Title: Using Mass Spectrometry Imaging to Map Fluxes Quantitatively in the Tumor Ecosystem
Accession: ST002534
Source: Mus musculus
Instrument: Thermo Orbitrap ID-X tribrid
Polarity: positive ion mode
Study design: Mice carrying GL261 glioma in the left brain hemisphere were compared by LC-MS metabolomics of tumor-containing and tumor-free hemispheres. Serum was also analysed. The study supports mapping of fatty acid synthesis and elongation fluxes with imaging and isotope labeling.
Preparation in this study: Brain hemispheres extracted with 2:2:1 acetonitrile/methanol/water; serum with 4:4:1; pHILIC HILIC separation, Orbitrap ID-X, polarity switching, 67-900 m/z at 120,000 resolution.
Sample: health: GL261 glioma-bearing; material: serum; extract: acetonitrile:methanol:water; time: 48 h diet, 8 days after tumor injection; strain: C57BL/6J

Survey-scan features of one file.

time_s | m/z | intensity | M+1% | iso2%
228 | 228.098 | 6.2e4 | - | -
228 | 146.027 | 3.3e4 | - | -
228 | 181.122 | 2.1e4 | - | -
228 | 250.080 | 1.8e4 | - | -
228 | 98.060 | 1.6e4 | - | -
228 | 366.320 | 1.5e4 | - | -
228 | 182.154 | 1.4e4 | - | -
228 | 244.154 | 1.2e4 | - | -
228 | 138.055 | 1.1e4 | - | -
228 | 223.169 | 1.1e4 | - | -
228 | 234.118 | 1.0e4 | - | -
228 | 228.232 | 1.0e4 | - | -
228 | 260.164 | 9.4e3 | - | -
228 | 140.107 | 9.0e3 | - | -
228 | 200.237 | 8.5e3 | - | -
231 | 168.069 | 1.3e5 | - | -
231 | 304.300 | 1.0e5 | 27 | -
231 | 128.071 | 7.6e4 | - | -
231 | 126.066 | 6.6e4 | - | -
231 | 201.102 | 6.2e4 | - | -
231 | 241.155 | 5.7e4 | - | -
231 | 137.096 | 5.0e4 | - | -
231 | 250.118 | 5.0e4 | - | -
231 | 234.077 | 4.8e4 | - | -
231 | 360.362 | 4.6e4 | - | -
231 | 121.101 | 4.3e4 | - | -
231 | 195.138 | 4.0e4 | - | -
231 | 211.133 | 2.6e4 | - | -
231 | 167.107 | 2.6e4 | - | -
231 | 387.180 | 2.5e4 | - | -
231 | 269.247 | 2.5e4 | - | -
231 | 191.085 | 2.4e4 | - | -
231 | 121.040 | 2.3e4 | - | -
231 | 258.108 | 2.1e4 | - | -
231 | 160.108 | 2.1e4 | - | -
231 | 98.984 | 2.0e4 | - | -
231 | 139.112 | 2.0e4 | - | -
231 | 139.027 | 2.0e4 | - | -
231 | 243.170 | 2.0e4 | - | -
231 | 369.428 | 2.0e4 | - | -
231 | 148.097 | 1.9e4 | - | -
231 | 186.149 | 1.8e4 | - | -
231 | 159.113 | 1.8e4 | - | -
231 | 335.131 | 1.8e4 | - | -
231 | 312.362 | 1.7e4 | - | -
231 | 132.138 | 1.7e4 | - | -
231 | 193.105 | 1.7e4 | - | -
231 | 212.164 | 1.6e4 | - | -
231 | 156.102 | 1.5e4 | - | -
231 | 400.306 | 1.4e4 | - | -
231 | 280.263 | 1.4e4 | - | -
231 | 276.196 | 1.4e4 | - | -
231 | 158.117 | 1.4e4 | - | -
231 | 139.087 | 1.4e4 | - | -
231 | 193.155 | 1.3e4 | - | -
231 | 176.107 | 1.3e4 | - | -
231 | 153.074 | 1.3e4 | - | -
231 | 149.096 | 1.3e4 | - | -
231 | 103.131 | 1.2e4 | - | -
231 | 139.123 | 1.2e4 | - | -
231 | 128.107 | 1.2e4 | - | -
231 | 101.071 | 1.2e4 | - | -
231 | 113.035 | 1.1e4 | - | -
231 | 191.179 | 1.1e4 | - | -
231 | 253.180 | 9.6e3 | - | -
231 | 187.126 | 9.5e3 | - | -
237 | 631.123 | 4.5e4 | - | -
237 | 154.025 | 1.8e4 | - | -
237 | 170.067 | 1.1e4 | - | -
239 | 205.133 | 4.4e4 | - | -
239 | 329.174 | 3.1e4 | - | -
239 | 102.055 | 2.1e4 | - | -
241 | 257.147 | 9.7e4 | - | -
241 | 196.063 | 3.7e4 | - | -
241 | 156.042 | 2.4e4 | - | -
241 | 206.120 | 2.2e4 | - | -
243 | 118.074 | 6.3e4 | - | -
243 | 204.133 | 5.7e4 | - | -
243 | 118.099 | 5.0e4 | - | -
243 | 118.077 | 5.0e4 | - | -
243 | 323.208 | 4.9e4 | - | -
243 | 288.191 | 3.0e4 | - | -
243 | 204.097 | 2.1e4 | - | -
243 | 664.460 | 1.1e4 | - | -
245 | 206.135 | 1.7e5 | - | -
245 | 321.202 | 1.3e5 | - | -
245 | 204.132 | 8.3e4 | - | -
245 | 176.139 | 7.7e4 | - | -
245 | 408.149 | 4.6e4 | - | -
245 | 276.159 | 1.2e4 | - | -
247 | 147.056 | 9.3e4 | - | -
247 | 137.041 | 8.9e4 | - | -
247 | 173.409 | 7.5e4 | - | -
247 | 151.096 | 2.6e4 | - | -
247 | 123.093 | 2.5e4 | - | -
247 | 102.091 | 2.2e4 | - | -
247 | 312.061 | 1.6e4 | - | -
249 | 137.050 | 1.5e5 | - | -
249 | 204.115 | 8.0e4 | - | -
249 | 204.135 | 7.3e4 | - | -
